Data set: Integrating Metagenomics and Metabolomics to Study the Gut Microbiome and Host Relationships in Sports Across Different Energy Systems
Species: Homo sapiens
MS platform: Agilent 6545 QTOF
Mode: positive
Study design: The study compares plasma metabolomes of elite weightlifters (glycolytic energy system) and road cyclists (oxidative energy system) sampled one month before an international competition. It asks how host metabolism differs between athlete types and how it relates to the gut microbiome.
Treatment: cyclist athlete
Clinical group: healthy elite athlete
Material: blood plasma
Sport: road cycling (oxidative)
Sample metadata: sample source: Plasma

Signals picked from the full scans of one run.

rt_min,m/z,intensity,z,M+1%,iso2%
9.46,1083.998,1.3e3,-,-,-
9.46,277.253,1.3e3,-,-,-
9.46,1026.590,1.3e3,-,-,-
9.46,1086.309,1.2e3,-,-,-
9.46,960.668,1.1e3,-,-,-
9.47,1015.707,7.5e3,-,-,-
9.47,1071.120,5.2e3,-,-,-
9.47,1078.879,5.0e3,-,-,-
9.47,1071.246,4.3e3,-,-,-
9.47,1079.632,3.5e3,1,69,-
9.47,1070.997,2.8e3,2,96,-
9.47,1071.682,2.6e3,1,67,-
9.47,1070.927,2.3e3,2,118,-
9.47,1071.623,1.9e3,1,86,-
9.47,1080.693,1.9e3,-,-,-
9.47,1080.567,1.9e3,-,-,-
9.47,1073.062,1.5e3,-,-,-
9.47,1009.939,1.4e3,-,-,-
9.47,1026.467,1.4e3,-,-,-
9.47,1073.122,1.4e3,-,-,-
9.47,1080.874,1.4e3,-,-,-
9.47,1018.767,1.2e3,-,-,-
9.47,1016.305,1.2e3,1,97,-
9.47,1073.187,1.2e3,-,-,-
9.49,1071.312,5.5e3,-,-,-
9.49,1071.372,5.4e3,-,-,-
9.49,1071.180,5.3e3,-,-,-
9.49,1008.112,2.7e3,-,-,-
9.49,1008.472,2.2e3,-,-,-
9.49,1072.737,2.2e3,-,-,-
9.49,1009.815,1.6e3,-,-,-
9.49,1071.747,1.4e3,-,-,-
9.49,1080.992,1.3e3,-,-,-
9.51,1008.291,2.9e3,-,-,-
9.51,1008.348,2.8e3,-,-,-
9.51,87.924,2.0e3,-,-,-
9.51,1080.437,1.9e3,2,76,-
9.51,959.724,1.5e3,-,-,-
9.51,1081.807,1.2e3,-,-,-
9.51,1090.378,1.2e3,-,-,-
9.52,1072.811,2.4e3,-,-,-
9.52,1009.761,1.5e3,-,-,-
9.52,1065.121,1.4e3,-,-,-
9.52,1072.534,1.4e3,-,-,-
9.52,122.054,1.3e3,-,-,-
9.54,966.427,1.4e3,-,-,-
9.56,214.253,4.1e3,-,-,-
9.57,1064.935,1.2e3,-,-,-
9.59,316.285,1.6e3,-,-,-
9.59,959.219,1.3e3,-,-,-
9.61,1015.587,2.0e3,-,-,-
9.61,1008.170,1.4e3,-,-,-
9.62,316.321,2.0e3,-,-,-
9.62,414.359,1.3e3,-,-,-
9.64,105.034,3.1e3,-,-,-
9.64,89.940,2.6e3,-,-,-
9.64,1072.943,1.3e3,-,-,-
9.64,1015.534,1.3e3,-,-,-
9.66,358.297,2.5e3,-,-,-
9.66,272.259,1.6e3,-,-,-
9.66,1017.127,1.2e3,-,-,-
9.67,270.279,3.1e3,-,-,-
9.67,116.972,1.5e3,-,-,-
9.69,582.247,5.9e3,-,-,-
9.69,57.935,1.3e3,-,-,-
9.69,123.117,1.3e3,-,-,-
9.69,357.206,1.2e3,-,-,-
9.72,1023.545,1.6e3,-,-,-
9.72,1071.000,1.4e3,-,-,-
9.72,1078.924,1.4e3,-,-,-
9.74,70.942,1.8e3,-,-,-
9.77,228.269,4.8e3,1,18,-
9.80,394.295,1.6e3,-,-,-
9.80,1087.012,1.3e3,-,-,-
9.84,585.271,1.7e3,-,-,-
9.84,1087.574,1.5e3,-,-,-
9.85,235.133,1.5e3,-,-,-
9.87,222.112,1.2e3,-,-,-
9.89,329.317,2.9e3,-,-,-
9.92,492.309,1.4e3,-,-,-
9.94,1079.571,1.3e3,-,-,-
9.95,129.055,8.0e3,-,-,-
9.95,851.397,7.2e3,1,55,-
9.95,147.065,7.1e3,-,-,-
9.95,104.062,7.1e3,-,-,-
9.95,103.055,6.2e3,-,-,-
9.95,295.118,6.0e3,-,-,-
9.95,117.070,5.8e3,-,-,-
9.95,105.070,5.6e3,-,-,-
9.95,397.201,5.3e3,-,-,-
9.95,77.039,5.1e3,-,-,-
9.95,133.065,5.1e3,-,-,-
9.95,446.254,5.1e3,-,-,-
9.95,91.054,4.9e3,-,-,-
9.95,184.074,4.2e3,-,-,-
9.95,460.270,3.7e3,-,-,-
9.95,263.128,3.2e3,-,-,-
9.95,111.044,2.8e3,-,-,-
9.95,177.091,1.5e3,-,-,-
9.95,145.102,1.3e3,-,-,-
9.95,118.107,1.2e3,-,-,-
9.97,115.055,2.0e3,-,-,-
9.97,761.592,1.2e3,-,-,-
9.99,177.128,8.1e3,-,-,-
9.99,195.065,2.0e3,-,-,-
9.99,1087.264,1.3e3,-,-,-
9.99,1079.495,1.2e3,-,-,-
9.99,214.253,1.2e3,-,-,-
10.00,149.060,5.1e3,1,16,-
10.00,121.064,2.5e3,-,-,-
10.00,273.110,2.1e3,-,-,-
10.00,1079.259,1.6e3,-,-,-
10.00,149.132,1.4e3,-,-,-
10.00,112.100,1.2e3,-,-,-
10.02,1079.199,1.6e3,-,-,-
10.02,128.951,1.6e3,-,-,-
10.02,1087.184,1.4e3,-,-,-
10.05,167.071,6.2e3,-,-,-
10.05,310.235,4.9e3,-,-,-
10.05,121.028,3.5e3,-,-,-
10.05,243.138,2.6e3,-,-,-
10.05,288.288,2.6e3,-,-,-
10.05,288.271,2.3e3,-,-,-
10.05,1087.365,1.3e3,-,-,-
10.05,201.128,1.3e3,-,-,-
10.07,95.049,1.8e3,-,-,-
10.07,227.200,1.5e3,-,-,-
10.07,1086.944,1.4e3,-,-,-
10.10,380.257,7.2e3,1,20,-
10.10,113.964,1.8e3,-,-,-
10.10,362.245,1.7e3,-,-,-
10.10,1087.383,1.6e3,-,-,-
10.10,380.276,1.3e3,-,-,-
10.12,344.280,3.9e3,1,24,-
10.12,1015.708,1.3e3,-,-,-
10.15,158.191,1.7e3,-,-,-
10.15,1071.247,1.2e3,-,-,-
10.15,288.200,1.2e3,-,-,-
10.18,518.325,8.3e3,1,29,-
10.18,370.296,4.4e3,-,-,-
10.20,135.044,4.8e3,-,-,-
10.20,584.263,3.9e3,-,-,-
10.20,396.311,2.0e3,-,-,-
10.20,67.999,1.2e3,-,-,-
10.22,119.086,8.2e3,1,11,-
10.22,415.212,7.3e3,1,34,-
10.22,490.292,7.2e3,1,34,-
10.22,437.194,7.0e3,1,24,-
10.22,184.073,6.6e3,-,-,-
10.22,104.107,5.7e3,-,-,-
10.22,101.060,3.5e3,-,-,-
10.22,453.168,2.3e3,-,-,-
10.22,111.044,1.6e3,-,-,-
10.22,1087.063,1.3e3,-,-,-
10.23,300.327,1.9e3,-,-,-
10.23,606.259,1.7e3,-,-,-
10.27,542.324,3.6e3,1,38,-
10.27,298.310,1.5e3,-,-,-
10.27,360.329,1.5e3,-,-,-
10.28,235.206,2.4e3,-,-,-
10.28,89.940,1.9e3,-,-,-
10.28,1079.379,1.4e3,-,-,-
10.28,209.153,1.3e3,-,-,-
10.30,272.295,6.1e3,1,21,-
10.33,512.335,4.8e3,-,-,-
10.33,476.277,3.6e3,-,-,-
10.33,117.935,1.6e3,-,-,-
10.33,520.339,1.2e3,-,-,-
10.35,282.280,2.8e3,-,-,-
10.35,1087.252,1.5e3,-,-,-
10.35,222.113,1.4e3,-,-,-
10.35,243.006,1.2e3,-,-,-
10.36,76.943,1.2e3,-,-,-
10.38,516.308,1.4e3,-,-,-
10.40,184.073,6.2e3,-,-,-
10.40,540.306,2.6e3,-,-,-
10.40,500.277,1.5e3,-,-,-
10.45,374.327,3.9e3,1,39,-
10.46,77.039,5.0e3,-,-,-
10.46,293.211,1.2e3,-,-,-
10.46,98.951,1.2e3,-,-,-
10.48,298.311,5.1e3,-,-,-
10.48,314.306,2.7e3,-,-,-
10.48,106.086,1.8e3,-,-,-
10.48,242.285,1.3e3,-,-,-
10.50,255.138,2.8e3,-,-,-
10.50,72.947,1.3e3,-,-,-
10.51,300.292,1.4e3,-,-,-
10.53,509.337,2.1e3,-,-,-
10.53,296.295,1.5e3,-,-,-
10.53,337.274,1.3e3,-,-,-
10.53,158.154,1.3e3,-,-,-
10.55,272.296,4.7e3,1,20,-
10.55,357.279,3.0e3,-,-,-
10.55,151.039,2.0e3,-,-,-
10.55,229.086,1.5e3,-,-,-
10.56,360.348,8.1e3,1,27,-
10.56,305.118,6.5e3,1,15,-
10.56,257.335,4.8e3,-,-,-
10.56,452.277,3.5e3,1,24,-
10.56,119.089,1.7e3,-,-,-
10.58,346.009,1.8e3,-,-,-
10.60,344.281,2.4e3,-,-,-
10.60,332.317,2.1e3,-,-,-
10.61,361.274,1.8e3,-,-,-
10.63,104.107,7.8e3,-,-,-
10.63,536.293,3.6e3,-,-,-
10.63,593.241,3.4e3,-,-,-
10.63,632.276,3.4e3,-,-,-
10.63,583.214,2.9e3,1,36,-
10.63,532.280,2.7e3,-,-,-
10.63,422.327,2.6e3,-,-,-
10.63,661.230,1.9e3,-,-,-
10.63,548.244,1.8e3,-,-,-
10.63,604.280,1.8e3,-,-,-
10.63,242.285,1.6e3,-,-,-
10.63,228.269,1.5e3,-,-,-
10.65,184.074,7.2e3,-,-,-
10.65,299.139,7.0e3,-,-,-
10.65,584.263,6.0e3,-,-,-
10.65,585.270,5.0e3,-,-,-
10.65,651.200,1.6e3,-,-,-
10.66,297.082,3.5e3,-,-,-
10.68,281.051,7.5e3,1,21,-
10.68,344.317,6.1e3,-,-,-
10.68,225.043,5.4e3,-,-,-
10.68,225.062,1.3e3,-,-,-
10.68,209.012,1.2e3,-,-,-
10.71,140.068,1.1e3,-,-,-
10.73,77.039,2.1e3,-,-,-
10.74,107.049,3.8e3,-,-,-
10.78,296.295,5.1e3,-,-,-
10.78,412.322,4.0e3,1,31,-
10.78,286.311,2.9e3,-,-,-
10.78,133.101,1.2e3,-,-,-
10.79,418.307,4.3e3,-,-,-
10.79,400.343,1.4e3,-,-,-
10.81,442.353,1.3e3,-,-,-
10.81,165.055,1.2e3,-,-,-
10.83,579.294,8.1e3,1,28,-
10.83,288.254,1.2e3,-,-,-
10.84,295.227,2.9e3,-,-,-
10.86,269.118,3.9e3,-,-,-
10.86,277.217,1.9e3,-,-,-
10.88,603.294,6.9e3,1,61,24
10.88,398.327,6.4e3,-,-,-
10.88,760.633,1.2e3,-,-,-
10.89,361.274,7.7e3,1,29,-
10.89,792.488,6.4e3,-,-,-
10.89,609.229,5.5e3,1,52,34
10.89,483.248,5.5e3,1,28,-
10.89,574.260,5.2e3,1,37,38
10.89,526.293,4.7e3,1,41,-
10.89,1065.637,4.5e3,-,-,-
10.89,658.291,3.7e3,-,-,-
10.89,622.266,3.1e3,1,28,-
10.89,258.111,3.1e3,-,-,-
10.89,385.273,2.6e3,-,-,-
10.89,687.244,2.6e3,1,52,-
10.89,865.342,2.5e3,1,71,-
10.89,240.100,2.4e3,-,-,-
10.89,642.247,2.4e3,-,-,-
10.89,166.062,2.3e3,-,-,-
10.89,829.320,2.1e3,-,-,-
10.89,585.252,1.6e3,-,-,-
10.89,200.202,1.5e3,-,-,-
10.89,319.195,1.5e3,-,-,-
10.91,1001.658,7.0e3,-,-,-
10.91,630.297,3.2e3,-,-,-
10.91,640.287,2.8e3,-,-,-
10.91,588.315,2.3e3,-,-,-
10.91,677.216,2.1e3,-,-,-
10.91,242.285,2.0e3,-,-,-
10.91,603.260,2.0e3,-,-,-
10.91,615.263,1.4e3,-,-,-
10.93,524.293,2.1e3,-,-,-
10.93,464.314,1.4e3,-,-,-
10.94,590.320,4.9e3,-,-,-
10.94,582.294,3.4e3,-,-,-
10.94,399.331,2.3e3,-,-,-
10.94,581.241,1.7e3,-,-,-
10.94,1087.671,1.6e3,-,-,-
10.94,820.526,1.4e3,1,54,-
10.94,122.054,1.2e3,-,-,-
10.94,386.327,1.2e3,-,-,-
10.96,643.256,2.9e3,-,-,-
10.96,633.229,2.2e3,-,-,-
10.96,586.307,1.9e3,-,-,-
10.96,598.259,1.8e3,-,-,-
10.96,682.292,1.3e3,-,-,-
10.96,147.117,1.2e3,-,-,-
10.98,223.133,5.8e3,-,-,-
11.01,494.324,7.4e3,-,-,-
11.02,293.175,4.5e3,-,-,-
11.02,298.311,2.2e3,-,-,-
11.02,118.097,1.3e3,-,-,-
11.02,75.935,1.3e3,-,-,-
11.04,369.352,1.4e3,-,-,-
11.04,219.175,1.3e3,-,-,-
11.06,224.128,4.1e3,1,24,-
11.06,216.063,1.7e3,-,-,-
11.06,93.956,1.6e3,-,-,-
11.07,460.282,5.7e3,-,-,-
11.07,385.274,3.6e3,1,27,-
11.07,338.342,3.5e3,1,19,-
11.07,780.553,3.1e3,1,57,-
11.07,516.245,2.9e3,-,-,-
11.07,1003.580,2.7e3,1,56,-
11.07,805.557,2.4e3,-,-,-
11.07,520.261,2.2e3,-,-,-
11.07,834.600,1.2e3,-,-,-
11.09,508.340,4.0e3,-,-,-
11.11,997.626,6.3e3,1,57,-
11.11,1084.641,3.8e3,-,-,-
11.11,591.323,2.3e3,-,-,-
11.11,802.484,1.9e3,-,-,-
11.11,499.223,1.5e3,-,-,-
11.12,574.260,7.6e3,1,38,56
11.12,798.979,7.1e3,2,62,-
11.12,532.322,5.6e3,2,86,-
11.12,865.343,5.1e3,-,-,-
11.12,790.992,4.3e3,2,124,-
11.12,483.249,4.3e3,1,33,-
11.12,1058.646,4.3e3,2,122,-
11.12,1062.157,3.2e3,-,-,-
11.12,604.293,3.0e3,-,-,-
11.12,591.263,2.3e3,-,-,-
11.12,564.307,2.2e3,1,40,-
11.12,817.956,2.1e3,-,-,-
11.12,312.030,2.0e3,-,-,-
11.12,263.237,1.9e3,-,-,-
11.12,1077.122,1.9e3,-,-,-
11.12,1093.136,1.7e3,-,-,-
11.12,364.187,1.7e3,-,-,-
11.14,258.110,7.9e3,-,-,-
11.14,623.440,7.2e3,-,-,-
11.14,531.325,5.8e3,2,72,-
11.14,637.420,4.0e3,1,47,-
11.14,615.262,3.6e3,1,42,25
11.14,166.063,3.2e3,-,-,-
11.14,622.266,1.4e3,-,-,-
11.14,256.004,1.3e3,-,-,-
11.16,1074.656,5.8e3,2,108,-
11.16,1090.127,4.9e3,2,169,-
11.16,1080.636,4.6e3,2,67,-
11.16,281.295,4.5e3,-,-,-
11.16,818.460,4.3e3,2,151,-
11.16,558.794,3.4e3,1,59,-
11.16,830.962,3.1e3,1,67,-
11.16,802.988,2.9e3,2,116,-
11.16,577.261,2.8e3,-,-,-
11.16,240.100,2.3e3,-,-,-
11.16,578.260,1.9e3,-,-,-
11.17,803.985,6.1e3,2,92,-
11.17,643.257,4.5e3,1,38,-
11.17,526.330,4.2e3,-,-,-
11.17,563.313,3.3e3,-,-,-
11.17,586.309,3.3e3,-,-,-
11.17,551.312,2.8e3,-,-,-
11.17,588.315,2.8e3,1,43,-
11.17,815.986,2.6e3,2,108,-
11.17,598.260,2.4e3,-,-,-
11.17,830.462,1.7e3,-,-,-
11.17,600.259,1.6e3,-,-,-
11.17,814.987,1.6e3,-,-,-
11.17,571.297,1.6e3,-,-,-
11.19,546.393,3.4e3,-,-,-
11.19,687.246,2.7e3,-,-,-
11.19,557.786,2.1e3,-,-,-
11.19,633.228,1.8e3,-,-,-
11.19,640.286,1.6e3,-,-,-
11.19,628.292,1.5e3,-,-,-
11.19,654.296,1.5e3,-,-,-
11.19,612.235,1.3e3,-,-,-
11.19,632.292,1.2e3,-,-,-
11.19,284.332,1.1e3,-,-,-
11.21,658.292,3.8e3,-,-,-
11.21,630.297,3.6e3,-,-,-
11.21,609.230,3.4e3,1,55,-
11.21,780.553,3.2e3,-,-,-
11.21,667.189,2.3e3,-,-,-
11.21,677.216,2.0e3,-,-,-
11.21,165.054,1.6e3,-,-,-
11.21,786.654,1.3e3,-,-,-
11.22,496.340,5.2e3,-,-,-
11.22,235.206,1.4e3,-,-,-
11.24,90.948,3.4e3,-,-,-
11.24,85.944,1.9e3,-,-,-
11.24,106.992,1.8e3,-,-,-
11.24,222.112,1.5e3,-,-,-
11.24,128.950,1.4e3,-,-,-
11.26,243.006,1.2e3,-,-,-
11.27,315.196,6.2e3,-,-,-
11.27,448.343,5.8e3,1,26,-
11.27,133.102,5.3e3,-,-,-
11.27,351.215,2.5e3,-,-,-
11.27,105.070,2.4e3,-,-,-
11.27,189.091,1.7e3,-,-,-
11.27,311.223,1.4e3,-,-,-
11.27,281.051,1.3e3,-,-,-
